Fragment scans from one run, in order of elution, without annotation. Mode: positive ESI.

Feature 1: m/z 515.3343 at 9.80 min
| m/z | rel. int. |
|---|---|
| 135.119 | 7 |
| 215.127 | 22 |
| 216.129 | 5 |
| 237.108 | 9 |
| 405.300 | 20 |
| 406.305 | 9 |
| 427.284 | 8 |
| 428.293 | 5 |
| 515.335 | 100 |

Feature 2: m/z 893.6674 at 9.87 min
| m/z | rel. int. |
|---|---|
| 271.192 | 3 |
| 355.285 | 4 |
| 377.270 | 4 |
| 451.340 | 30 |
| 452.341 | 9 |
| 465.320 | 100 |
| 466.323 | 29 |
| 467.327 | 5 |

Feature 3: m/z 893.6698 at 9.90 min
| m/z | rel. int. |
|---|---|
| 355.285 | 5 |
| 377.268 | 3 |
| 451.340 | 28 |
| 452.343 | 9 |
| 465.319 | 100 |
| 466.322 | 29 |
| 467.325 | 4 |

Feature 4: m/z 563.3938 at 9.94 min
| m/z | rel. int. |
|---|---|
| 99.082 | 3 |
| 127.111 | 4 |
| 243.159 | 9 |
| 244.165 | 4 |
| 265.176 | 6 |
| 271.191 | 11 |
| 281.293 | 3 |
| 282.279 | 11 |
| 293.210 | 6 |
| 310.309 | 10 |
| 321.241 | 20 |
| 322.245 | 9 |
| 327.337 | 3 |
| 421.291 | 3 |
| 425.333 | 3 |
| 447.306 | 9 |
| 455.369 | 3 |
| 475.340 | 18 |
| 476.341 | 11 |
| 561.377 | 5 |
| 563.391 | 100 |

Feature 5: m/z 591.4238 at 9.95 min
| m/z | rel. int. |
|---|---|
| 99.082 | 4 |
| 271.188 | 8 |
| 272.193 | 5 |
| 293.173 | 4 |
| 293.209 | 4 |
| 319.224 | 23 |
| 320.231 | 6 |
| 321.238 | 4 |
| 445.289 | 5 |
| 451.338 | 17 |
| 452.347 | 5 |
| 473.320 | 16 |
| 474.329 | 4 |
| 475.328 | 5 |
| 501.353 | 12 |
| 503.372 | 6 |
| 589.407 | 100 |
| 591.423 | 68 |

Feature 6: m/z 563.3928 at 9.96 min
| m/z | rel. int. |
|---|---|
| 243.159 | 12 |
| 265.179 | 4 |
| 271.190 | 10 |
| 281.295 | 5 |
| 282.283 | 11 |
| 293.214 | 4 |
| 310.310 | 7 |
| 321.238 | 31 |
| 322.243 | 7 |
| 447.306 | 12 |
| 448.312 | 5 |
| 453.362 | 5 |
| 475.339 | 25 |
| 476.337 | 7 |
| 561.380 | 5 |
| 563.394 | 100 |

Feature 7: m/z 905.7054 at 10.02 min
| m/z | rel. int. |
|---|---|
| 451.340 | 36 |
| 452.342 | 12 |
| 477.356 | 100 |
| 478.359 | 31 |
| 479.360 | 5 |

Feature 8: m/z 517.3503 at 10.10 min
| m/z | rel. int. |
|---|---|
| 101.070 | 5 |
| 215.126 | 18 |
| 216.136 | 4 |
| 237.104 | 5 |
| 374.683 | 4 |
| 407.317 | 26 |
| 408.319 | 10 |
| 429.300 | 12 |
| 517.350 | 100 |

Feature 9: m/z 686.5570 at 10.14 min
| m/z | rel. int. |
|---|---|
| 184.075 | 18 |
| 236.241 | 3 |
| 238.253 | 11 |
| 250.253 | 100 |
| 251.255 | 18 |
| 252.267 | 8 |
| 256.264 | 4 |
| 264.267 | 5 |
| 268.265 | 13 |
| 283.262 | 3 |
| 488.488 | 5 |
| 489.497 | 4 |
| 490.500 | 3 |
| 506.495 | 17 |
| 507.499 | 7 |
| 517.351 | 7 |
| 668.548 | 8 |
| 669.554 | 4 |

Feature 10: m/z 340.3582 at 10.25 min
| m/z | rel. int. |
|---|---|
| 82.066 | 4 |
| 86.097 | 5 |
| 88.076 | 4 |
| 98.984 | 5 |
| 102.094 | 3 |
| 124.999 | 27 |
| 184.074 | 83 |
| 185.074 | 4 |
| 236.237 | 41 |
| 237.242 | 8 |
| 264.267 | 17 |
| 265.277 | 3 |
| 340.359 | 100 |

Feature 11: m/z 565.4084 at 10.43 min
| m/z | rel. int. |
|---|---|
| 109.101 | 5 |
| 155.067 | 12 |
| 187.095 | 5 |
| 243.162 | 8 |
| 282.280 | 22 |
| 283.285 | 8 |
| 285.241 | 22 |
| 310.312 | 21 |
| 311.318 | 6 |
| 313.274 | 5 |
| 327.248 | 5 |
| 327.340 | 8 |
| 339.293 | 17 |
| 383.314 | 6 |
| 411.350 | 36 |
| 412.338 | 5 |
| 412.368 | 6 |
| 421.291 | 5 |
| 433.326 | 17 |
| 549.496 | 5 |
| 563.382 | 6 |
| 563.463 | 7 |
| 565.408 | 100 |

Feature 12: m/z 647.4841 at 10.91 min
| m/z | rel. int. |
|---|---|
| 124.094 | 5 |
| 126.066 | 9 |
| 291.195 | 11 |
| 319.222 | 6 |
| 355.279 | 7 |
| 377.263 | 6 |
| 419.275 | 5 |
| 557.416 | 7 |
| 559.437 | 14 |
| 645.469 | 100 |
| 647.487 | 100 |

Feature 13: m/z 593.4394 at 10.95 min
| m/z | rel. int. |
|---|---|
| 85.101 | 3 |
| 127.039 | 2 |
| 155.141 | 3 |
| 211.206 | 3 |
| 239.225 | 2 |
| 271.190 | 5 |
| 299.225 | 5 |
| 313.274 | 4 |
| 337.198 | 8 |
| 339.291 | 4 |
| 355.285 | 3 |
| 365.231 | 5 |
| 393.255 | 4 |
| 421.299 | 3 |
| 467.411 | 22 |
| 468.417 | 9 |
| 489.394 | 18 |
| 490.398 | 5 |
| 535.395 | 2 |
| 575.503 | 2 |
| 591.421 | 9 |
| 591.496 | 2 |
| 593.440 | 100 |

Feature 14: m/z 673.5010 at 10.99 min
| m/z | rel. int. |
|---|---|
| 109.102 | 3 |
| 184.074 | 12 |
| 273.194 | 5 |
| 317.212 | 10 |
| 319.225 | 7 |
| 320.227 | 4 |
| 355.288 | 7 |
| 377.263 | 3 |
| 381.298 | 5 |
| 405.301 | 3 |
| 443.283 | 3 |
| 445.296 | 5 |
| 583.433 | 3 |
| 585.452 | 5 |
| 586.449 | 3 |
| 671.488 | 53 |
| 673.500 | 100 |

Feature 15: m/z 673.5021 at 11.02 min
| m/z | rel. int. |
|---|---|
| 184.073 | 28 |
| 317.211 | 16 |
| 319.227 | 11 |
| 355.284 | 10 |
| 383.317 | 8 |
| 443.282 | 9 |
| 445.289 | 10 |
| 583.428 | 9 |
| 585.447 | 18 |
| 671.488 | 68 |
| 673.503 | 100 |

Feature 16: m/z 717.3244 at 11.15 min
| m/z | rel. int. |
|---|---|
| 327.251 | 11 |
| 349.236 | 5 |
| 383.321 | 7 |
| 411.348 | 5 |
| 412.351 | 5 |
| 547.427 | 4 |
| 549.412 | 100 |
| 550.415 | 48 |
| 551.422 | 12 |
| 715.505 | 5 |

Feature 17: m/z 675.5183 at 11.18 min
| m/z | rel. int. |
|---|---|
| 184.072 | 12 |
| 265.173 | 4 |
| 273.189 | 9 |
| 295.230 | 3 |
| 319.220 | 7 |
| 321.241 | 6 |
| 355.284 | 12 |
| 381.299 | 5 |
| 393.258 | 4 |
| 549.413 | 5 |
| 585.454 | 5 |
| 587.469 | 4 |
| 672.488 | 3 |
| 673.502 | 85 |
| 675.513 | 100 |

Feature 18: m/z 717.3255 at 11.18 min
| m/z | rel. int. |
|---|---|
| 299.220 | 5 |
| 321.206 | 8 |
| 355.285 | 7 |
| 383.316 | 5 |
| 411.346 | 5 |
| 433.332 | 4 |
| 549.414 | 100 |
| 550.415 | 46 |
| 551.427 | 4 |
| 575.435 | 6 |
| 715.512 | 7 |

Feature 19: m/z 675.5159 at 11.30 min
| m/z | rel. int. |
|---|---|
| 109.101 | 3 |
| 184.072 | 16 |
| 291.196 | 6 |
| 293.207 | 6 |
| 319.221 | 5 |
| 321.241 | 9 |
| 383.312 | 3 |
| 419.278 | 6 |
| 586.463 | 3 |
| 587.462 | 12 |
| 588.472 | 3 |
| 673.500 | 52 |
| 675.517 | 100 |

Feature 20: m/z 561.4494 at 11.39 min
| m/z | rel. int. |
|---|---|
| 299.224 | 4 |
| 355.282 | 5 |
| 369.306 | 4 |
| 453.392 | 5 |
| 559.519 | 13 |
| 561.450 | 100 |

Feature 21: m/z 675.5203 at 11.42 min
| m/z | rel. int. |
|---|---|
| 135.004 | 6 |
| 184.076 | 7 |
| 383.315 | 7 |
| 419.274 | 6 |
| 587.465 | 5 |
| 673.502 | 28 |
| 675.520 | 100 |

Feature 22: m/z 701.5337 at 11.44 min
| m/z | rel. int. |
|---|---|
| 317.205 | 6 |
| 319.230 | 4 |
| 365.104 | 3 |
| 383.323 | 3 |
| 431.319 | 3 |
| 443.275 | 3 |
| 445.299 | 7 |
| 611.471 | 5 |
| 612.469 | 3 |
| 613.483 | 10 |
| 614.484 | 4 |
| 699.514 | 21 |
| 701.533 | 100 |

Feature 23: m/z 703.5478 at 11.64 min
| m/z | rel. int. |
|---|---|
| 293.207 | 8 |
| 295.223 | 4 |
| 319.228 | 3 |
| 321.247 | 2 |
| 383.311 | 3 |
| 409.329 | 4 |
| 419.274 | 4 |
| 421.297 | 3 |
| 423.320 | 2 |
| 431.307 | 2 |
| 503.373 | 2 |
| 577.442 | 3 |
| 613.482 | 4 |
| 615.493 | 6 |
| 616.501 | 3 |
| 700.529 | 2 |
| 701.532 | 53 |
| 703.549 | 100 |

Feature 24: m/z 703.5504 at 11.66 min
| m/z | rel. int. |
|---|---|
| 293.212 | 6 |
| 295.224 | 6 |
| 319.225 | 4 |
| 383.318 | 3 |
| 409.323 | 3 |
| 421.300 | 5 |
| 431.316 | 6 |
| 577.442 | 9 |
| 615.497 | 6 |
| 701.531 | 54 |
| 703.549 | 100 |

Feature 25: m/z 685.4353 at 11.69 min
| m/z | rel. int. |
|---|---|
| 685.437 | 100 |

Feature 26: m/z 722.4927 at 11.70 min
| m/z | rel. int. |
|---|---|
| 151.011 | 6 |
| 168.040 | 11 |
| 495.265 | 12 |
| 551.328 | 16 |
| 552.334 | 7 |
| 577.445 | 27 |
| 578.443 | 12 |
| 607.390 | 14 |
| 608.393 | 5 |
| 663.449 | 10 |
| 664.455 | 6 |
| 685.435 | 100 |
| 686.436 | 30 |

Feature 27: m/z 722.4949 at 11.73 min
| m/z | rel. int. |
|---|---|
| 495.269 | 12 |
| 496.276 | 4 |
| 551.328 | 16 |
| 552.333 | 6 |
| 607.390 | 14 |
| 608.394 | 9 |
| 663.455 | 12 |
| 664.462 | 6 |
| 685.437 | 100 |
| 686.440 | 32 |

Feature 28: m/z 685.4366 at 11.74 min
| m/z | rel. int. |
|---|---|
| 685.436 | 100 |

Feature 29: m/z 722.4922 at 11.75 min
| m/z | rel. int. |
|---|---|
| 439.205 | 4 |
| 495.267 | 9 |
| 496.272 | 5 |
| 551.329 | 17 |
| 552.330 | 4 |
| 577.448 | 4 |
| 607.393 | 13 |
| 608.398 | 7 |
| 663.455 | 9 |
| 664.465 | 4 |
| 685.438 | 100 |
| 686.437 | 30 |

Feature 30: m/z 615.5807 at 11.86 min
| m/z | rel. int. |
|---|---|
| 365.108 | 4 |
| 615.582 | 100 |

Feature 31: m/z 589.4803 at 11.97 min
| m/z | rel. int. |
|---|---|
| 95.087 | 5 |
| 587.551 | 14 |
| 589.483 | 100 |

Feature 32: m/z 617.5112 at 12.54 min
| m/z | rel. int. |
|---|---|
| 237.978 | 17 |
| 475.988 | 18 |
| 477.989 | 29 |
| 540.009 | 62 |
| 558.026 | 17 |
| 615.583 | 24 |
| 617.511 | 100 |

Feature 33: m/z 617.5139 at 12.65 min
| m/z | rel. int. |
|---|---|
| 477.990 | 12 |
| 540.009 | 25 |
| 615.592 | 15 |
| 617.516 | 100 |

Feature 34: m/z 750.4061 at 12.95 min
| m/z | rel. int. |
|---|---|
| 365.105 | 6 |
| 709.382 | 100 |
| 710.381 | 67 |
| 711.384 | 55 |
| 712.390 | 21 |
| 713.374 | 5 |

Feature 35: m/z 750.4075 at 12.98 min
| m/z | rel. int. |
|---|---|
| 295.892 | 4 |
| 709.381 | 100 |
| 710.386 | 55 |
| 711.380 | 55 |
| 712.383 | 23 |

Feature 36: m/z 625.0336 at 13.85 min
| m/z | rel. int. |
|---|---|
| 477.990 | 4 |
| 540.006 | 12 |
| 558.018 | 4 |
| 622.029 | 100 |
| 623.033 | 18 |

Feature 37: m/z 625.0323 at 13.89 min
| m/z | rel. int. |
|---|---|
| 477.990 | 4 |
| 540.006 | 12 |
| 558.016 | 4 |
| 622.029 | 100 |
| 623.032 | 18 |

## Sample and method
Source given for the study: food metagenome
Instrument: maXis
Study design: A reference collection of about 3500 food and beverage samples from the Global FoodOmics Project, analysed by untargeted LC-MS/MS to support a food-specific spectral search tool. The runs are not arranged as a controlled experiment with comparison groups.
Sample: method: C18 RP-UHPLC, Bruker maXis Impact Q-TOF, positive mode LC-MS/MS; extract: ethanol; material: food and beverage
Title: Global Foodomics dataset 3500
Keywords: food
